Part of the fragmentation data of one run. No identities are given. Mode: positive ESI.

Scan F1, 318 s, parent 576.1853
76.0008,2
84.0127,2
159.9957,2
163.0388,2
248.1273,8
260.1281,6
277.1303,16
278.1381,5
334.7603,4
334.7943,4
334.8416,2
430.1502,15
462.1179,2
576.1855,100

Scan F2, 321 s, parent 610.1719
82.9309,7
91.0576,9
131.0494,7
239.0942,12
285.0095,9
299.0611,15
306.0750,6
334.7530,11
334.7872,9
334.8415,6
355.0681,35
432.1446,31
469.3481,6
610.1711,100

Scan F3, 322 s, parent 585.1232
334.7749,8
409.0907,100
423.0678,13
453.2393,4

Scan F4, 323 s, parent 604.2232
97.0287,100
121.0286,30
127.0396,5
190.0084,6
217.0490,18
235.0585,9
253.0693,7
321.1339,9
328.3600,5
334.7536,9
334.7905,14
423.2213,5
506.9908,6

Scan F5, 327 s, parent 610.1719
91.0578,8
125.1342,6
239.0941,11
282.1116,13
285.0118,6
299.0611,9
311.1143,17
312.1227,6
334.7740,14
334.8119,10
355.0688,35
462.1187,13
464.1316,13
610.1690,100

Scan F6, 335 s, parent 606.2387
97.0286,100
121.0286,17
151.0389,6
213.9505,6
217.0487,18
240.0789,7
245.0568,6
253.0705,11
334.7586,7
334.7935,15
334.8306,8
532.3677,7
549.3252,8
593.9693,8

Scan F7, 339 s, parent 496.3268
82.9420,2
104.1072,23
184.0727,12
276.7973,2
334.7477,5
334.8190,2
496.3262,100

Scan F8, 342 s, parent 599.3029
52.0614,4
131.1675,5
205.0679,30
375.7499,6
417.2248,100
419.2297,12
437.0841,32
599.3032,95

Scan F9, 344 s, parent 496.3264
82.9338,7
104.1072,100
138.8664,5
184.0733,34
279.9848,6
334.7647,7
334.8009,14
334.8580,5
478.3277,7
496.3268,100

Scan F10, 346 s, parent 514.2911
56.0569,5
65.0892,5
82.9310,7
85.9737,6
130.9455,6
150.8678,6
209.2639,5
334.7192,9
334.7600,20
392.2654,12
410.2780,30
454.2680,20
470.3041,32
514.2906,100

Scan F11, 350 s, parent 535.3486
68.0107,2
120.0543,3
142.8720,3
163.0880,3
287.0554,8
321.1219,3
404.3213,3
457.3168,25
464.5530,3
475.3268,59
517.3437,7
535.3485,100

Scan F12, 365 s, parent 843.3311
81.0705,5
173.0118,8
219.0175,5
244.9966,9
334.8319,9
355.1420,62
373.1526,38
397.1523,100
415.1635,12
441.1422,33

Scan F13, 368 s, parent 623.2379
301.0690,6
334.8500,4
334.8825,5
417.1923,7
435.2056,4
495.3206,4
537.2357,85
579.2523,36
623.2450,100

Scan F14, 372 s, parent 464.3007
130.0861,9
179.1067,5
191.1060,12
229.1954,9
257.1898,24
275.2018,15
287.0551,34
288.0575,72
334.8472,10
342.2427,11
386.2671,4
404.2776,12
423.2363,6
464.3003,100

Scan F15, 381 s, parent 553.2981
63.9463,4
82.9366,5
146.9795,5
198.1732,6
296.3269,6
326.3663,5
334.8690,17
334.9265,7
380.6532,6
521.2722,100
553.2980,61

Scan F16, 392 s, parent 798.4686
147.0437,58
204.1014,12
216.1018,17
334.8639,13
334.9019,21
411.3342,10
421.1563,11
421.2109,100
438.2391,21
556.3884,26
574.3999,83
720.4344,20
780.4557,12
798.4642,24

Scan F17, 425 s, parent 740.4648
147.0441,38
216.1014,13
241.1433,10
261.1602,11
316.2636,10
334.9096,16
421.2112,100
438.2366,26
516.2482,10
558.4047,23
576.4156,79
599.5034,14
722.4559,33
740.4656,37

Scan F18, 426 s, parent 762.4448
56.0067,4
59.8940,5
131.1259,6
223.9477,6
299.3227,6
334.8900,12
334.9296,16
460.2201,88
582.8795,6
762.4423,100

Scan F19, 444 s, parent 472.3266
227.1789,43
255.1737,100
273.1843,18
291.1948,14
299.2000,10
317.2104,5
422.2892,32
440.2999,21
454.3149,4
472.3270,18

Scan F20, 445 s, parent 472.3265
119.0854,4
227.1793,41
255.1739,100
273.1841,22
281.1887,4
291.1950,16
299.1993,14
317.2109,13
422.2892,35
440.3006,23
472.3264,24

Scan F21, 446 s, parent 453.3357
95.0858,71
159.1165,30
175.1483,29
187.1477,57
189.1633,69
191.1790,29
201.1634,86
203.1787,37
205.1582,38
213.1632,31
219.1741,78
235.1690,29
407.3297,100
453.3308,97

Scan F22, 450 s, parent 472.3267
227.1789,43
255.1738,100
273.1841,17
291.1950,16
299.2002,12
317.2108,5
422.2906,5
472.3279,11

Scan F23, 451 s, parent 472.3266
227.1790,45
255.1738,100
273.1839,16
291.1954,18
299.1999,13
317.2112,5
422.2867,7
454.3152,4
472.3276,15

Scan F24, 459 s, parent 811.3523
184.0730,12
257.1899,12
271.0590,60
283.0593,43
283.2057,7
313.0700,100
337.0696,62
367.0800,48
379.0807,69
397.0910,49
415.1020,65
433.1123,97
715.3091,11
733.3170,18

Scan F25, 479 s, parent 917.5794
503.2437,23
521.2541,16
547.2320,13
552.2786,23
565.2425,37
579.2611,70
580.2693,11
606.2463,19
607.2543,46
621.2301,14
639.2806,100
799.5485,13
885.5488,45
917.5740,50

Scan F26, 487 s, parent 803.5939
187.0362,61
639.5463,100
803.5927,78

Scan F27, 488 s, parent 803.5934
187.0363,65
639.5461,100
803.5919,71

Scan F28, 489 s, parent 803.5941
187.0362,58
639.5463,100
803.5929,74

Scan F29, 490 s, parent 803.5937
187.0362,61
639.5461,100
803.5929,73

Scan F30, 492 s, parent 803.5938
187.0362,63
639.5459,100
803.5924,79

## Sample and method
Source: Vitex agnus-castus
MS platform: Orbitrap Fusion
Study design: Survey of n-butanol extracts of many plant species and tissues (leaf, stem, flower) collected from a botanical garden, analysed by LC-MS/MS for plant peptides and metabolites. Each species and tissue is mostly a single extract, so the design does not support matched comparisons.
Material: flower
Setting: botanical garden, adult live plants
Data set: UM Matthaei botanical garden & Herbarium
